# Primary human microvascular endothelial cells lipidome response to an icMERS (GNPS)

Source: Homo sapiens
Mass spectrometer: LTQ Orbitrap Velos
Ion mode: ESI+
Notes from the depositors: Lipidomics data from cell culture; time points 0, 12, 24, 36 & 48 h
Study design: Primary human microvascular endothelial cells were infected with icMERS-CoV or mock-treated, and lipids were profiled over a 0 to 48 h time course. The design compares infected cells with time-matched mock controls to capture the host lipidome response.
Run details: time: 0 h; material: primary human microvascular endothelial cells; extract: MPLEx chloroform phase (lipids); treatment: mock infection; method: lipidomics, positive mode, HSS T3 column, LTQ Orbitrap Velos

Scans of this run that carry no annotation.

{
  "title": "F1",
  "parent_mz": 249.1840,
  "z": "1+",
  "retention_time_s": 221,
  "ions": [[231.134,100],[149.044,35],[175.121,22],[127.038,17],[135.036,17],[203.086,16],[221.124,15],[179.226,14],[193.120,12],[191.154,9],[189.126,9],[109.100,7],[177.174,5],[205.228,4],[207.135,4],[151.147,4],[163.171,4],[99.119,4],[187.154,3],[123.104,3]]
}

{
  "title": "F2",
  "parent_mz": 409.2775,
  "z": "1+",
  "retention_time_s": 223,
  "ions": [[392.256,100],[391.250,56],[293.225,20],[309.292,7],[308.201,6],[363.372,5],[333.268,5],[292.258,5],[377.252,5],[123.081,5],[374.365,4],[373.301,4],[174.173,4],[336.233,4]]
}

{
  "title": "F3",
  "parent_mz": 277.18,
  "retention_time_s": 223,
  "ions": [[277.183,100],[221.116,54],[165.054,7],[149.059,5],[235.168,5],[249.145,3],[193.122,2],[109.100,2],[201.127,2],[159.116,2],[183.116,2],[259.166,2]]
}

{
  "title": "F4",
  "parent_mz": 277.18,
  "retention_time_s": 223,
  "ions": [[221.099,100],[259.152,61],[203.068,16],[235.251,16],[249.149,9],[165.051,7],[149.114,7],[217.204,6],[231.114,6],[219.160,5],[193.163,4],[260.137,4],[161.112,4],[137.144,4],[123.123,3],[245.205,3],[201.221,3]]
}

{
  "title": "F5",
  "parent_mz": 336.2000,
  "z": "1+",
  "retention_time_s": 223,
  "ions": [[252.133,100],[318.180,21],[273.159,5],[123.080,4],[308.196,4],[168.076,3],[151.049,3]]
}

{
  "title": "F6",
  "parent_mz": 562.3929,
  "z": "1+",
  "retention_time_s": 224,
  "ions": [[171.161,100],[187.133,42],[376.271,30],[545.341,7],[392.280,7]]
}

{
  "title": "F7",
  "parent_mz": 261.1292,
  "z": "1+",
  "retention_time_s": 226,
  "ions": [[243.108,100],[215.136,40],[205.124,27],[244.147,25],[203.210,21],[233.170,21],[217.151,15],[139.145,14],[149.151,13],[185.193,10],[189.060,10],[219.208,9],[229.194,8],[175.137,8],[177.167,7],[135.171,7],[191.241,7],[187.198,6],[123.064,6],[155.114,5],[226.155,5],[225.200,5],[173.177,5],[161.100,4],[259.086,4],[215.976,4],[198.191,4],[121.088,4],[163.130,3],[133.027,3],[170.190,3],[107.143,3]]
}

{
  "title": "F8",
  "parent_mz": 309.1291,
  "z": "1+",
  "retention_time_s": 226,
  "ions": [[291.167,100],[253.094,83],[221.097,77],[249.117,67],[251.146,53],[277.136,41],[193.104,30],[235.123,25],[195.067,22],[179.081,20],[207.156,20],[263.138,20],[123.132,20],[273.177,17],[117.158,12],[224.141,11],[137.144,11],[292.250,10],[223.113,10],[237.175,10],[175.173,9],[181.142,9],[209.154,8],[245.235,7],[208.187,7],[233.169,7],[281.281,6],[290.312,6],[189.178,6],[225.198,5],[151.098,5],[219.168,5],[255.193,5],[183.112,5],[169.106,4],[265.064,4]]
}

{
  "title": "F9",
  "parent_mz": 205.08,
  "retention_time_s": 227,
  "ions": [[149.052,100],[163.142,64],[187.122,61],[135.049,33],[177.076,22],[161.104,16],[159.171,11],[109.140,9],[147.054,9],[121.124,6],[173.164,5],[137.157,4],[162.047,4],[141.076,4],[123.165,3]]
}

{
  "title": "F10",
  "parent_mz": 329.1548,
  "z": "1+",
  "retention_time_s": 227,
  "ions": [[255.139,100],[197.100,63],[183.083,31],[137.036,30],[253.024,19],[195.113,19],[181.106,17],[269.185,17],[123.059,12],[311.221,10],[251.015,10],[239.193,8],[211.113,8],[139.056,8],[247.049,7],[138.178,4],[165.092,4],[95.065,4],[237.188,3],[213.171,3],[271.252,3]]
}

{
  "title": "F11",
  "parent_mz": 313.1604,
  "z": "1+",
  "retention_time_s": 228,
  "ions": [[313.161,100],[181.083,45],[183.062,22],[195.098,9],[255.119,8],[123.041,7],[138.065,6],[197.078,4],[137.057,4],[239.125,3],[197.114,2],[253.140,2],[283.115,2],[201.036,2],[95.046,1]]
}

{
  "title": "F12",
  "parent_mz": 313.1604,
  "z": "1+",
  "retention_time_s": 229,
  "ions": [[181.097,100],[255.136,56],[195.110,51],[183.152,40],[137.045,21],[197.095,19],[123.027,18],[295.187,18],[239.248,17],[253.211,15],[257.107,13],[281.310,12],[225.149,11],[231.114,11],[138.101,8],[213.140,6],[237.233,5],[179.177,5],[167.139,4],[267.261,4],[155.140,4],[283.262,4],[205.074,4],[139.181,3],[277.140,3],[211.095,3]]
}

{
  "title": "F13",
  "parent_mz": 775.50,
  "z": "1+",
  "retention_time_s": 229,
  "ions": [[399.243,100],[398.240,59],[400.246,58]]
}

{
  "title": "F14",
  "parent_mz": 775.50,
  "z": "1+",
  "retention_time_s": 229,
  "ions": [[399.308,100],[398.356,58],[400.245,54]]
}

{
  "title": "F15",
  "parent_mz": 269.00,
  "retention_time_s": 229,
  "ions": [[104.992,100],[186.995,31],[181.083,4]]
}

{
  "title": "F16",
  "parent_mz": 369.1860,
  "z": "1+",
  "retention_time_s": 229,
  "ions": [[309.191,100],[295.152,74],[237.125,48],[287.152,44],[197.119,30],[235.157,25],[181.096,22],[177.102,20],[351.272,18],[311.098,17],[123.056,16],[183.161,15],[137.043,14],[221.203,14],[251.114,13],[179.107,12],[195.172,12],[223.013,11],[253.201,10],[193.108,9],[281.184,9],[105.047,9],[239.137,8],[255.145,8],[337.294,7],[277.185,7],[211.121,7],[249.108,7],[279.151,6],[139.174,5],[225.181,5],[263.103,5],[291.217,5],[205.143,4],[269.104,4],[267.134,4]]
}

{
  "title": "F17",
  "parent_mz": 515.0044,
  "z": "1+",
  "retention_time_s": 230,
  "ions": [[186.995,100],[268.997,48],[104.992,31]]
}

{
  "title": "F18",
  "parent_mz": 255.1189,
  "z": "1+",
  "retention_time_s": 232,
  "ions": [[181.108,100],[122.991,58],[137.004,48],[237.148,46],[187.071,18],[195.201,17],[197.099,15],[138.107,10],[173.019,7],[223.110,7],[209.251,6],[219.098,6],[183.080,5],[139.143,4],[179.168,3],[238.154,3]]
}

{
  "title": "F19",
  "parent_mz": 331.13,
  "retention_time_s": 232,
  "ions": [[249.034,100],[271.179,61],[313.319,33],[255.135,28],[275.140,27],[252.979,24],[257.111,19],[197.228,15],[285.258,13],[303.208,12],[242.977,10],[250.023,9],[299.134,9],[273.142,9],[256.251,9],[246.989,9],[293.158,8],[231.146,8],[219.229,7],[153.155,7],[199.188,7],[187.080,7],[270.128,7],[259.201,6],[139.104,6],[269.192,6],[165.069,6],[173.169,5],[241.158,5],[215.101,5],[287.132,5],[295.221,5],[288.301,5],[272.081,5],[198.113,4],[191.147,4]]
}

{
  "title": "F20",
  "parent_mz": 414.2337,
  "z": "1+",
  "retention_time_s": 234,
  "ions": [[397.267,100],[396.336,39],[356.234,34],[357.256,24],[354.321,21],[353.239,21],[332.256,12],[340.326,12],[309.283,12],[221.239,12],[295.280,11],[281.298,11],[325.217,8],[239.233,8],[301.210,8],[339.279,8],[331.303,7],[255.253,7],[181.189,7],[326.215,7],[355.364,7],[329.240,6],[395.307,6],[296.227,6]]
}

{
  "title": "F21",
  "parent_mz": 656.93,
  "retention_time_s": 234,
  "ions": [[574.938,100],[493.028,24],[639.448,5]]
}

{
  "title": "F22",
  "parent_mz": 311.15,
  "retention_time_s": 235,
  "ions": [[311.145,100],[181.083,28],[123.041,20],[237.109,17],[253.140,9],[251.124,9],[193.083,8],[241.140,7],[195.098,7],[253.104,7],[179.067,6],[221.114,5],[223.129,5],[237.145,5],[151.072,5],[128.953,4],[251.160,4],[179.103,4],[137.056,4],[165.088,4],[223.093,4],[279.154,4],[293.135,3],[195.137,3],[183.062,3],[139.073,3],[121.062,3],[169.046,3],[164.920,3],[167.103,3],[138.064,2],[197.114,2],[279.116,2],[197.077,2],[211.127,2],[153.052,2]]
}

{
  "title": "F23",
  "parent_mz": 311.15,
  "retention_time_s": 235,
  "ions": [[251.146,100],[181.093,94],[293.205,89],[237.127,81],[123.082,51],[253.150,51],[195.146,35],[223.126,35],[179.098,34],[193.071,32],[241.132,31],[137.093,27],[139.073,21],[279.223,21],[177.193,20],[265.192,14],[255.200,12],[183.089,11],[197.177,11],[211.069,11],[138.100,11],[209.219,10],[294.247,10],[221.165,9],[153.139,9],[235.174,8],[239.217,8],[281.140,8],[229.127,8],[151.121,7],[167.098,7],[165.173,7],[207.024,7],[191.189,6],[163.168,6],[275.285,6]]
}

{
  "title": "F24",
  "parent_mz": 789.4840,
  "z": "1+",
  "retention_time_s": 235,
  "ions": [[398.239,100],[414.234,57]]
}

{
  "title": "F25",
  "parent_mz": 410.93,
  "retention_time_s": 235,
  "ions": [[246.922,100],[164.920,92],[279.156,24],[329.241,24],[337.196,20],[351.212,14],[221.114,13],[293.171,13],[181.083,12],[123.041,9],[295.150,8],[195.098,7],[183.063,7],[237.107,5],[235.129,5],[263.162,4],[137.057,4],[193.082,4],[329.137,4],[223.094,4],[333.200,4],[179.103,4],[255.117,4],[223.130,4],[355.170,3],[277.180,3],[177.089,3]]
}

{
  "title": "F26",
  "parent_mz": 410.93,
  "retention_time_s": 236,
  "ions": [[328.997,100],[351.231,25],[279.164,19],[337.193,16],[293.282,14],[393.325,12],[295.234,8],[195.219,6],[221.137,6],[353.340,6],[237.146,6],[392.245,5],[181.167,5],[235.212,5],[333.258,4],[323.323,4],[350.308,4],[251.179,4],[165.070,4],[193.136,4],[365.253,3]]
}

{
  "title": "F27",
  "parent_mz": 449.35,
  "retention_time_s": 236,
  "ions": [[376.258,100],[449.348,32],[306.850,16]]
}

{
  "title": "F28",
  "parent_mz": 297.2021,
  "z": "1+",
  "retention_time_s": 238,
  "ions": [[227.094,100],[279.253,21],[195.090,16],[196.094,9],[181.109,7],[179.128,7],[265.269,6],[223.164,3],[165.067,3],[183.086,3],[239.252,3]]
}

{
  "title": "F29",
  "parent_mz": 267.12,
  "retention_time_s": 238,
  "ions": [[267.119,100],[197.114,22],[209.078,14],[151.072,12],[153.087,9],[193.083,7],[179.104,6],[179.067,4],[249.109,2],[209.116,2],[169.085,2],[123.041,2],[184.978,2],[221.151,2],[167.068,1],[123.080,1],[207.099,1],[221.114,1],[119.048,1],[169.047,1],[235.131,1],[249.181,1],[191.068,1],[249.145,1],[137.096,1]]
}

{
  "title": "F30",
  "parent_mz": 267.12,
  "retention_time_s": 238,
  "ions": [[249.199,100],[197.140,90],[209.079,73],[193.074,42],[179.100,29],[153.188,22],[221.258,20],[231.281,19],[207.233,19],[169.161,16],[123.133,13],[185.077,11],[136.107,11],[239.255,10],[151.058,9],[225.225,9],[121.129,7],[140.135,7],[167.119,7],[235.194,7],[127.160,6],[203.189,6],[250.241,6],[165.053,6],[211.192,5],[181.172,5],[191.121,5],[195.207,4],[237.207,4],[189.118,4],[210.095,3],[141.022,3],[137.172,3],[163.065,3],[233.151,3],[125.130,3]]
}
